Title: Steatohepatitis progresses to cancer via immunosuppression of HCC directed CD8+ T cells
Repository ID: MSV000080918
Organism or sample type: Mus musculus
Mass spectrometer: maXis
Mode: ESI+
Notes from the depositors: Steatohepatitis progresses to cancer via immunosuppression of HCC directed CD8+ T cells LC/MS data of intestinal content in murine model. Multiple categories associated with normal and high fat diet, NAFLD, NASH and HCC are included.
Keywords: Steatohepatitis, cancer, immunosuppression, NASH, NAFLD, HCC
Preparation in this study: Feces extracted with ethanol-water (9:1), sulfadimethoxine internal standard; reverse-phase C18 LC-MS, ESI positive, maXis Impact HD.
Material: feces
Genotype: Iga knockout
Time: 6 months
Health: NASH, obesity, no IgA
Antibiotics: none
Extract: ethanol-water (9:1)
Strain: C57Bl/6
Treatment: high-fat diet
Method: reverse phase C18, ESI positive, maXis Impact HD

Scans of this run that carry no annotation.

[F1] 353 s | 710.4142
136.0730 64
146.0971 47
253.1811 49
259.1799 800
260.1829 167
277.1555 77
282.0956 46
285.1806 54
287.1765 935
288.1784 133
317.1540 94
319.2263 170
321.2408 51
337.2182 47
345.2180 47
357.2737 93
358.2133 51
400.2585 525
401.2681 144
406.1984 62
406.2477 78
468.2608 56
535.3235 64
563.3262 208
564.3256 87
692.4048 66
707.4354 54
710.4122 999

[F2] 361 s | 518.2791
126.0902 65
149.0941 70
278.6940 66
319.1500 92
375.2152 70
377.2183 63
395.2219 295
396.2368 73
401.3424 63
413.2349 735
414.2409 366
415.2498 104
430.2417 74
431.2504 764
432.2490 282
449.2540 387
450.2656 89
465.2533 89
467.2691 610
469.2718 78
477.2508 92
480.3649 66
495.2640 999
496.2699 253
515.3040 97
515.3614 92
516.2991 134
516.3627 96

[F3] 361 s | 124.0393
80.0524 46
100.9563 42
113.9598 42
124.0409 999

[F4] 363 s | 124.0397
80.0504 48
124.0399 999

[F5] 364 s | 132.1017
86.0966 302
132.1014 999

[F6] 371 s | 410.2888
105.0719 255
107.0817 175
119.0834 345
129.0979 197
135.1154 202
145.1036 250
147.1137 271
161.1342 159
177.1646 175
189.1647 478
205.1625 159
211.1449 186
213.1650 175
215.1839 170
235.1745 234
236.2133 165
243.1784 229
257.1989 186
271.2332 707
275.2083 255
287.2046 175
301.1323 159
330.2560 191
355.2610 250
357.2793 999
358.2809 282
373.2767 266
391.2730 186

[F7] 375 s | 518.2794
85.0288 97
89.0622 41
175.1492 45
295.2083 55
303.1285 51
307.1090 49
323.1917 53
391.2872 64
395.2213 116
396.2289 61
413.2354 514
414.2332 142
431.2480 575
432.2515 87
449.2582 410
450.2717 54
467.2662 417
468.2715 160
481.2747 51
495.2602 999
496.2677 114
497.2596 87
499.2899 54
504.3463 48
513.2835 53
515.3674 76
516.3029 72
516.3480 74

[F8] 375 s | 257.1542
105.0633 669
112.0352 382
121.0959 680
128.0647 319
132.9569 372
138.1085 340
149.0616 712
150.0582 404
151.0559 297
164.0785 595
171.0936 382
181.0593 701
183.0272 308
184.0906 999
193.1220 287
195.0342 308
207.1105 542
210.0299 297
215.1738 329
216.1359 287
224.1233 287
225.1369 935
226.1142 414
227.0675 425
237.1433 967
239.1634 404
241.0940 382
245.1413 287

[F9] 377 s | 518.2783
85.0299 401
144.1028 173
181.8420 173
217.0564 152
227.0999 177
262.2504 514
282.1623 236
316.1963 164
362.7019 215
367.2861 379
399.1546 152
413.2381 245
414.2436 236
431.2529 367
447.2371 147
449.2604 333
466.2596 160
467.2654 367
495.2613 999
496.2543 206
499.2313 249
502.2942 160
504.3513 274
515.3589 695
516.2778 215
516.3270 270
516.3823 223
518.2844 147

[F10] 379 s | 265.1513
96.0877 337
107.0846 616
113.9650 290
135.1142 337
147.1153 418
149.1312 488
162.0602 325
164.1684 302
169.1249 372
172.1004 325
175.0208 465
176.0774 314
177.0746 430
182.0918 337
190.0818 372
205.0896 616
206.1164 314
223.0215 604
224.1242 999
235.1176 418
236.1336 395
244.0948 325
244.1201 372
245.1296 523
251.0751 488
255.1299 314
256.1271 372
263.1474 662

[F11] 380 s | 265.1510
109.0985 413
115.0788 333
138.9993 280
151.1061 586
160.1181 320
163.0254 293
165.1029 293
181.0391 440
181.0591 493
188.0727 346
191.0380 373
193.0076 280
202.1275 346
206.1121 333
214.0990 280
215.1215 626
217.0983 573
222.0907 293
223.1070 360
234.1160 333
235.0606 386
242.1478 426
244.1245 999
245.1360 373
245.8274 546
247.1113 426
247.2434 360
252.1443 306

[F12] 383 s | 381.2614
159.1236 52
175.0389 46
175.1038 43
179.1134 42
188.1547 43
196.8869 52
231.1046 39
263.1168 39
263.1656 39
269.2238 39
273.1497 42
277.2684 55
279.0319 40
281.0540 43
299.3248 42
304.2435 42
317.2005 39
324.1682 51
327.2326 55
333.2878 39
335.1690 39
338.1212 51
360.1811 48
362.2721 46
364.2715 69
379.1924 43
379.2434 246
381.2616 999

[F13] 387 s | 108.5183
78.0000 99
87.0050 492
96.5113 126
98.4892 103
98.5123 999

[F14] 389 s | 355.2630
79.0207 135
79.0545 108
117.0708 147
119.0861 124
125.0729 108
133.1046 139
141.0705 116
141.0875 108
143.0869 155
149.1327 248
151.1569 116
163.1045 132
176.1571 120
187.1466 217
193.1444 135
211.1434 124
213.1580 166
216.1813 139
230.1398 135
273.2626 139
275.0848 139
279.1282 112
282.2118 112
289.2104 112
308.7060 151
319.0912 139
337.2001 124
355.2654 999

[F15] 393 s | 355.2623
101.0589 90
105.0762 93
125.0203 87
137.1328 96
145.0980 84
147.1151 87
161.1364 115
174.0616 98
185.1336 98
200.1606 158
202.0917 110
221.1572 96
240.1464 110
241.1960 76
254.2153 82
264.2776 107
282.1048 90
285.2103 79
285.9049 90
289.2145 101
290.1858 76
300.2035 76
310.0954 82
312.1928 79
319.2433 101
353.1783 149
353.2374 172
355.2589 999

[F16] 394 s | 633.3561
79.0551 36
85.0303 67
91.0593 36
92.0598 33
109.1054 33
120.0812 34
133.1040 37
144.1034 45
159.1172 35
175.1159 42
216.1819 36
275.9956 43
291.1668 34
332.2034 35
369.1844 58
381.3324 50
411.2594 53
412.1204 35
412.2482 35
416.2219 36
437.1911 59
471.2523 48
490.8355 35
512.2545 34
630.3265 36
631.3547 43
631.3887 45
633.3548 999

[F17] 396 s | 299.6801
93.0689 85
109.0985 65
187.1135 55
197.0468 54
203.0639 52
215.1171 98
220.1325 104
224.1225 186
229.1334 238
230.1376 81
233.1406 68
238.1379 91
241.1455 54
247.1461 617
256.1512 999
257.1060 84
257.1486 67
265.1545 365
266.1566 88
267.8751 55
268.1607 182
270.2828 70
274.1660 78
277.1662 135
282.2772 163
284.2983 67
284.3175 65
286.1679 54

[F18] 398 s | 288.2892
79.0580 45
81.0609 43
81.0721 52
95.0886 90
99.0825 57
112.1243 46
132.0881 53
159.0472 64
179.9842 53
193.8974 45
195.0696 60
200.0465 69
218.1362 52
219.0554 53
220.1085 95
226.2591 43
229.0746 60
240.2771 176
247.1200 50
251.0556 48
252.2689 140
256.2683 57
264.0037 46
268.2673 45
270.2810 999
271.2829 129
278.1541 59
288.2875 859

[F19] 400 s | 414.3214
83.0846 78
95.0855 161
97.0713 39
109.0641 43
109.1026 122
119.0866 89
137.1372 53
155.0721 69
159.1152 49
161.1344 47
175.1111 57
193.1940 91
211.2037 62
225.1595 44
247.1778 45
253.1955 48
273.2179 41
355.2509 57
357.1988 47
357.2763 339
358.2832 69
375.2723 73
379.1973 41
395.3012 71
397.3240 62
403.2805 42
412.3381 68
414.3198 999

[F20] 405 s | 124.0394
123.0549 247
124.0403 999
124.0868 247

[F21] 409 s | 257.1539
83.0876 130
95.0869 99
107.0884 64
121.1063 72
130.0491 85
144.0673 78
148.0668 80
170.0792 200
177.0890 150
178.0902 93
184.0942 242
185.1016 74
191.1013 174
199.0641 63
211.0652 77
213.0839 111
216.1283 325
217.0764 135
225.1325 986
228.1392 88
233.1310 128
234.1375 999
237.1360 196
239.1070 74
243.1401 89
246.1470 589
251.0855 81
255.1549 81

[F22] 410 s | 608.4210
193.1263 73
195.1399 95
247.1682 74
261.1822 55
357.2104 73
357.2784 999
358.2816 328
394.7671 65
395.2217 107
403.2655 53
410.2599 81
411.2658 104
413.2374 220
429.2393 96
431.2462 234
432.2477 108
447.2421 315
448.2351 86
449.2583 352
450.2573 146
465.2489 88
467.2653 158
559.2556 65
569.4247 60
599.4235 160
599.9147 90
606.3770 58
608.4229 987

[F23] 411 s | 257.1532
79.0561 93
81.0563 87
84.9638 82
95.0874 125
115.9842 98
143.0654 85
145.0994 196
150.0572 87
177.0852 249
178.0898 146
184.0904 132
193.0332 90
195.0685 90
199.0607 151
199.0902 85
201.0471 130
204.9597 111
213.0844 156
216.1239 236
217.0828 103
217.1342 87
224.1165 87
225.1321 999
226.1340 98
233.1249 132
234.1358 496
237.1401 183
246.1432 395

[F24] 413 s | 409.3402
102.0565 156
115.0400 218
135.1141 137
147.1096 133
174.1358 142
238.2521 530
247.1455 232
257.1915 185
265.1384 147
267.2068 270
280.1354 137
303.1949 137
314.1563 170
335.2339 151
344.2007 142
353.0839 137
356.6940 151
357.2798 724
361.2041 668
363.2185 166
371.2589 194
382.8872 151
389.2389 218
389.2655 151
393.6843 147
407.2383 492
407.2804 227
409.3387 999

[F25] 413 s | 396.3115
85.0312 135
95.0858 61
133.0296 49
147.1174 113
149.1292 99
151.1119 86
156.1057 51
161.1310 116
163.1460 96
171.0968 54
175.1464 74
187.1488 81
189.1645 51
201.1573 57
205.1609 84
215.1841 121
243.1751 51
268.2227 84
289.2171 98
291.2259 101
357.2805 108
360.2703 59
361.2242 57
376.7296 71
381.2378 64
384.7666 66
394.2993 61
396.3076 999

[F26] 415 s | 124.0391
113.9615 38
124.0408 999

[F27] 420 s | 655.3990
109.1020 134
123.0409 99
177.1621 86
191.0878 97
232.1854 113
251.1190 89
267.1741 132
299.2644 91
317.2157 91
321.1824 357
324.9962 113
337.2213 83
338.8735 105
339.1924 999
340.1948 164
419.2188 91
435.1797 105
440.2929 89
441.3062 91
460.1558 97
466.3997 161
501.7147 140
515.6913 89
567.8831 105
617.3619 86
637.3198 105
652.3591 129
653.4255 107

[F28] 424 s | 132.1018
86.0975 630
97.0675 33
111.0195 54
115.9648 61
122.0206 59
132.1001 999

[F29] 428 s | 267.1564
81.0717 82
95.0932 170
112.9927 47
116.0687 76
118.9180 62
127.1390 59
140.9790 59
166.0741 64
183.9153 73
185.9564 50
199.9785 91
209.1243 123
220.0248 76
231.9459 47
233.2301 50
233.8632 70
235.7896 32
236.2336 82
236.9836 62
237.1156 38
241.0630 64
241.1245 67
243.1261 88
245.1500 111
247.1135 53
267.1548 999

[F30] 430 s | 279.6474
74.9547 414
84.0501 207
86.0979 414
118.9205 489
124.9990 503
137.1329 207
146.0618 244
156.0668 222
183.9118 192
184.0711 762
196.0306 185
198.9669 414
205.0992 192
209.9512 296
227.1252 207
228.9792 192
231.8891 229
237.1566 200
240.0753 244
240.1015 999
241.1041 429
249.1469 237
258.1306 266
258.1968 229
260.1153 252
268.1443 237

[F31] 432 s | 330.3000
81.0690 57
83.0852 38
95.0875 37
97.1042 42
100.0694 68
111.1132 57
121.0191 71
130.0873 53
153.0864 40
155.0861 57
159.0701 47
167.0843 38
169.0136 37
175.1519 44
181.0216 49
184.0731 42
219.2091 42
227.1092 44
259.1217 47
276.0504 46
279.1580 47
282.2786 122
294.2806 84
309.1773 58
312.2801 51
315.1909 38
328.3235 58
330.3020 999

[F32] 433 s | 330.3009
81.0683 116
83.0487 116
83.0855 181
97.1018 135
100.0758 123
106.0515 96
107.0814 116
110.0720 100
117.9559 123
117.9981 108
130.0961 201
147.1240 108
177.1671 123
199.1358 104
202.0936 93
256.2870 104
261.1701 112
265.2516 185
282.2836 104
293.1964 131
294.6951 104
297.1386 120
300.2889 112
302.6717 123
310.1657 127
312.2894 112
314.0582 127
330.3026 999

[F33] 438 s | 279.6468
95.0870 517
104.1065 999
112.9887 356
118.9218 310
133.0275 344
136.9322 746
146.0101 344
149.0123 333
150.0389 299
162.9419 574
167.0385 413
174.8992 402
184.0724 792
192.9376 333
195.9557 310
198.9549 368
203.0912 413
205.0982 356
209.0105 310
217.0994 425
228.9758 321
235.1294 344
240.1059 953
240.2640 390
256.1344 379
263.2344 413
267.0812 402
270.7307 310

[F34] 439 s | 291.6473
86.0946 284
91.0596 326
98.9857 273
104.1075 841
117.0703 378
131.0093 315
136.1180 315
136.9328 705
144.0918 336
149.0106 305
149.1339 578
158.0409 610
161.0291 336
181.0239 368
184.0687 999
210.9633 515
211.0659 600
211.0977 305
219.1813 305
228.9880 294
236.9447 284
240.0345 284
240.0988 578
242.9928 326
247.1307 368
250.1552 294
258.0499 568
263.1974 347

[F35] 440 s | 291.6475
99.0469 455
104.1018 389
107.0851 333
117.0284 333
118.9178 411
136.9314 999
141.0681 355
154.9454 300
177.9366 300
184.0749 966
191.0441 500
192.0460 400
198.9721 344
207.0691 466
209.9822 400
216.9767 322
219.1635 289
226.0134 322
233.0686 278
240.0975 500
257.0939 300
261.1468 344
269.1639 289
270.1592 300
276.0702 289
276.2079 333
283.1766 411
288.1945 422

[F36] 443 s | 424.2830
95.0914 135
98.9870 88
99.0105 98
125.0412 107
131.0866 88
133.0685 110
149.1342 101
152.0360 88
161.1329 85
174.0755 104
183.0397 101
199.0359 107
217.1526 104
229.1510 88
252.2667 489
253.2781 101
270.2833 104
339.1542 91
350.2420 107
371.3596 91
381.0147 88
401.1966 95
406.2258 101
406.2692 129
414.1968 98
421.3386 88
422.3251 372
424.2848 999

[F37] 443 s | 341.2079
88.0760 142
93.0724 50
95.0886 82
123.1206 38
137.1362 34
240.2668 39
252.2714 77
254.2829 101
264.2685 131
268.2158 79
270.2785 128
280.1483 33
282.2787 829
296.1830 32
297.1557 30
300.2894 999
308.2928 46
318.6756 30
323.1894 65
326.3053 62
341.2100 217

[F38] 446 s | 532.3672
81.0681 30
83.0862 20
122.1043 24
130.9099 22
149.0958 25
155.0792 19
173.0625 28
179.1845 19
183.1188 19
184.0703 23
193.9894 21
201.0696 163
202.0735 25
207.0898 20
213.1143 21
226.0665 20
259.0500 20
260.1157 73
261.1216 28
283.1724 19
412.7560 22
443.1741 30
445.5221 19
453.2296 26
507.4980 27
529.3569 30
530.3534 71
532.3698 999

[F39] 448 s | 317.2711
117.0669 281
121.1326 281
148.1187 242
153.1066 359
172.9555 310
197.1036 320
205.0487 320
225.2168 272
241.1383 310
253.1977 252
254.2803 252
255.1444 252
262.2603 242
267.1513 272
268.3020 456
275.0784 330
280.1332 252
280.2393 301
282.2824 427
286.1566 262
287.1626 262
292.9407 301
298.3100 999
299.2549 514
301.2178 262
305.8764 310
309.1907 301
315.1843 718

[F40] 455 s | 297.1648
81.0726 272
83.0834 408
85.1022 719
109.1020 272
137.1271 368
149.0348 320
184.0726 855
195.0380 272
196.9297 775
199.9392 352
201.0194 272
240.1006 519
255.1145 288
255.9985 384
256.0231 999
258.0056 559
259.1461 368
270.9684 503
273.0080 519
274.9957 400
275.8108 304
275.8315 296
277.1525 440
279.2338 408
284.8338 272
285.0125 344
291.0096 296
295.1202 503

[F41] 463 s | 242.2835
85.1016 51
100.1206 37
116.9779 57
118.9419 31
139.9998 39
156.8926 47
194.1223 56
218.1447 105
229.1500 42
242.2814 999

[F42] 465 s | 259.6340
95.0855 188
109.1000 232
118.9202 405
122.9128 138
136.9312 999
139.1140 181
154.9425 427
156.9371 166
158.0094 145
166.9777 203
169.0643 203
172.9496 232
183.0639 188
194.9784 376
197.0706 217
198.9740 166
208.8649 224
210.9685 261
212.1405 152
213.1603 152
216.1003 195
216.9797 210
219.9416 261
223.0553 246
229.1534 195
231.1635 145
241.1577 152
253.1429 195

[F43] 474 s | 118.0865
112.9578 59
118.0863 999

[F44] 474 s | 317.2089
124.1158 33
133.1021 37
161.0968 31
163.0160 37
164.9671 33
175.1112 23
175.1493 50
179.1040 23
187.0340 26
208.8908 23
221.1861 34
251.1315 44
252.2524 28
258.2041 31
265.2549 29
269.1049 32
275.0709 27
276.9321 28
281.2474 33
284.1131 32
288.1608 40
289.2359 38
301.2935 54
305.1866 33
306.9169 42
310.0893 26
315.2478 42
317.2063 999

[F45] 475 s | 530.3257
81.0724 107
142.0289 126
149.0896 120
163.1448 201
177.0529 117
179.1398 130
180.1238 110
215.0673 110
233.1573 110
276.2488 117
312.0486 110
327.2357 178
384.2094 123
389.2997 561
451.3447 136
453.2149 110
455.1499 143
459.1779 136
492.3130 120
512.3250 250
513.3224 152
524.2499 149
527.2923 126
527.3229 169
527.4240 169
528.3117 149
528.4366 146
530.3310 999

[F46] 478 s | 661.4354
229.1542 999
230.1628 119
389.1848 70
659.4109 34
661.4365 392

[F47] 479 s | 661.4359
149.1380 31
229.1539 999
230.1553 106
254.9594 34
389.1882 38
661.4366 301

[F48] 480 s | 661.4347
140.0682 48
156.9880 66
175.1471 63
194.8948 51
213.9256 58
229.1553 999
230.1567 188
236.9486 72
254.9535 58
276.0140 57
285.2214 52
314.1765 49
317.0691 128
361.1398 49
377.1482 48
389.1782 83
413.3127 51
443.3416 48
464.3043 72
470.3299 89
509.8054 52
523.2011 61
539.2249 94
580.2630 64
581.4106 51
641.3707 49
642.3898 51
661.4371 480

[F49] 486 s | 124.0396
79.0559 64
80.0476 52
97.0773 76
99.9457 77
100.0130 42
115.9647 79
116.9679 25
124.0377 999

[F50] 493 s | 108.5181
87.0080 999
95.0137 464
96.0084 393

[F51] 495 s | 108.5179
76.9353 391
78.0000 250
82.9976 348
87.0053 999
96.0103 348
98.0080 315
99.9482 239
